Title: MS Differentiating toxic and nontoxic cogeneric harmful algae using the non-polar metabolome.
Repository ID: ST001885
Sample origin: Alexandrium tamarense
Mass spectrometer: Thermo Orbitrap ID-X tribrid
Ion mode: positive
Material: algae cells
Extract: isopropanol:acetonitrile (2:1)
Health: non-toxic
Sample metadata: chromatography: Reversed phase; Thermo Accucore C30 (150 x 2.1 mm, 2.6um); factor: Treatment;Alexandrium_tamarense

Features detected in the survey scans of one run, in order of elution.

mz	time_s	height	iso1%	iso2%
1851.210	173	2.9e5	-	-
870.609	173	2.3e6	37	-
766.583	173	1.6e6	46	-
340.357	173	1.4e6	-	-
812.512	173	1.1e6	-	-
983.575	173	9.7e5	78	-
905.574	173	6.7e5	-	-
335.258	173	6.4e5	-	-
635.467	173	6.1e5	-	-
984.656	173	5.7e5	-	-
257.190	173	3.6e5	-	-
930.540	173	3.3e5	-	-
871.589	173	3.0e5	-	-
1002.596	173	2.9e5	-	-
762.552	173	2.8e5	-	-
807.445	174	9.6e5	49	-
712.515	174	9.2e5	-	-
754.604	174	5.2e5	-	-
811.516	174	4.9e5	-	-
828.563	174	4.5e5	-	-
1583.028	174	4.3e5	123	-
736.515	174	3.7e5	-	-
772.615	174	2.9e5	-	-
908.625	175	1.3e6	-	-
1750.036	175	9.3e5	-	-
1000.599	175	7.4e5	-	-
1752.043	175	7.1e5	-	-
810.589	175	7.0e5	40	-
726.552	175	5.3e5	-	-
800.531	175	5.0e5	-	-
840.640	175	4.9e5	-	-
826.620	175	4.7e5	-	-
902.614	175	4.3e5	-	-
990.703	175	3.4e5	-	-
910.630	175	2.9e5	-	-
437.483	175	1.8e6	29	-
788.567	175	1.3e6	-	-
850.560	175	8.1e5	44	-
696.520	175	7.8e5	-	-
831.492	175	6.1e5	-	-
697.523	175	5.8e5	-	-
776.233	175	4.0e5	-	-
612.483	175	3.9e5	-	-
695.508	175	3.2e5	-	-
432.803	175	3.2e5	-	-
721.524	175	2.7e5	-	-
780.493	176	1.2e6	40	-
896.625	176	9.1e5	-	-
830.578	176	8.1e5	43	-
642.473	176	6.2e5	-	-
478.389	176	6.1e5	-	-
864.598	176	5.4e5	70	-
740.546	176	3.9e5	-	-
906.541	176	3.3e5	-	-
458.421	176	2.7e5	-	-
436.342	176	1.1e6	27	-
958.698	176	8.2e5	80	-
806.509	176	7.8e5	-	-
416.373	176	7.6e5	-	-
492.405	176	3.3e5	-	-
1004.682	176	2.8e5	96	-
640.515	176	2.6e5	-	-
825.584	177	6.3e5	43	17
842.554	177	5.5e5	60	-
624.520	177	5.1e5	-	-
722.535	177	4.5e5	40	-
897.605	177	3.0e5	51	-
832.572	177	1.0e6	58	-
759.661	177	8.8e5	42	-
413.421	177	6.4e5	31	-
701.475	177	2.8e5	32	-
871.619	178	1.6e6	66	24
391.366	178	1.5e6	24	-
796.615	178	1.4e6	39	-
710.578	178	1.1e6	46	-
506.442	178	9.5e5	30	-
414.442	178	8.3e5	22	-
442.473	178	5.6e5	-	-
759.743	178	4.5e5	-	-
413.266	178	3.9e5	-	-
767.486	178	3.5e5	74	-
393.298	178	2.8e5	35	-
846.609	178	1.8e6	68	17
601.444	178	4.4e5	-	-
855.594	178	4.1e5	-	-
793.486	179	2.4e6	53	14
561.451	179	3.8e5	50	-
1233.660	179	2.6e5	-	-
1006.698	179	1.5e6	74	19
852.598	179	7.2e5	64	-
790.562	179	5.9e5	58	25
885.608	179	4.2e5	-	-
885.474	179	4.0e5	-	-
1587.983	179	3.4e5	-	-
1583.028	179	3.3e5	95	-
971.672	179	3.3e5	80	-
800.531	179	3.1e5	-	-
979.707	179	3.0e5	-	-
1228.705	180	1.6e6	58	25
762.531	180	1.6e6	51	14
706.719	180	1.1e6	63	-
833.461	180	3.9e5	66	-
832.621	180	3.4e5	-	-
780.518	180	3.1e5	-	-
596.489	180	3.0e5	-	-
978.703	180	2.8e5	-	-
279.159	180	2.8e5	-	-
1002.615	181	2.2e6	59	25
633.452	181	1.9e6	48	-
574.468	181	1.8e6	35	-
882.609	181	1.3e6	48	-
746.536	181	1.2e6	73	-
838.527	181	1.2e6	33	-
1163.881	181	1.0e6	74	24
839.542	181	1.0e6	-	-
331.227	181	7.7e5	26	-
815.586	181	7.0e5	-	-
1753.060	181	6.9e5	-	-
897.628	181	6.4e5	-	-
1651.022	181	6.1e5	111	72
359.258	181	5.6e5	-	-
419.316	181	5.5e5	-	-
870.588	181	5.1e5	-	-
795.505	181	4.6e5	67	-
852.575	181	3.5e5	-	-
621.472	181	3.4e5	-	-
771.589	181	1.7e6	52	13
752.589	181	1.6e6	52	14
829.584	181	7.9e5	47	-
1751.052	181	6.9e5	-	-
824.531	182	2.4e6	50	-
854.542	182	1.0e6	59	-
508.556	182	5.2e5	47	-
828.599	182	1.9e6	39	-
796.573	182	8.4e5	-	-
662.499	182	4.6e5	-	-
915.631	182	4.6e5	-	-
861.479	182	4.4e5	-	-
842.593	182	4.3e5	-	-
775.570	182	3.6e5	-	-
859.523	182	3.4e5	-	-
690.531	182	3.2e5	-	-
756.493	183	1.8e6	45	-
959.565	183	7.2e5	-	-
884.604	183	6.2e5	-	-
961.510	183	6.1e5	65	-
874.620	183	5.0e5	-	-
871.641	183	3.9e5	-	-
324.326	183	3.8e5	-	-
656.510	183	2.7e6	33	-
684.541	183	2.7e6	34	10
666.552	183	2.1e6	-	-
726.588	183	1.8e6	45	14
830.509	183	1.5e6	39	-
978.615	183	1.5e6	62	-
173.448	183	1.1e6	-	-
879.162	183	5.9e5	-	-
894.173	183	5.7e5	-	-
744.520	183	5.2e5	52	-
772.551	183	4.7e5	-	-
895.187	183	4.0e5	-	-
751.491	183	4.0e5	-	-
221.781	183	3.4e5	-	-
221.780	183	2.8e5	-	-
740.604	184	1.5e6	35	-
839.600	184	1.1e6	56	-
831.493	184	5.0e5	-	-
674.535	184	3.6e5	-	-
661.465	184	1.3e6	-	-
797.576	184	4.9e5	-	-
868.570	185	2.0e6	59	-
793.486	185	1.4e6	44	-
1071.607	185	1.0e6	49	-
675.676	185	8.1e5	-	-
462.415	185	4.3e5	-	-
338.342	186	1.6e6	-	-
887.490	186	5.0e5	-	-
708.562	187	1.5e6	-	-
709.566	187	1.1e6	-	-
792.898	187	7.2e5	-	-
785.576	187	5.8e5	-	-
196.772	187	2.7e5	-	-
840.543	187	1.2e6	35	-
333.242	187	1.0e6	-	-
797.520	187	1.0e6	-	-
939.675	187	7.2e5	-	-
780.354	187	7.2e5	-	-
784.572	187	6.9e5	-	-
419.316	187	5.6e5	-	-
835.477	187	5.1e5	-	-
1851.216	187	4.0e5	-	-
351.268	187	4.0e5	-	-
635.467	188	2.2e6	45	-
670.468	188	1.6e6	48	-
173.449	188	1.3e6	-	-
884.625	188	7.1e5	-	-
646.504	188	4.2e5	-	-
1439.022	188	2.7e6	89	46
925.533	188	8.5e5	44	-
898.640	188	7.2e5	-	-
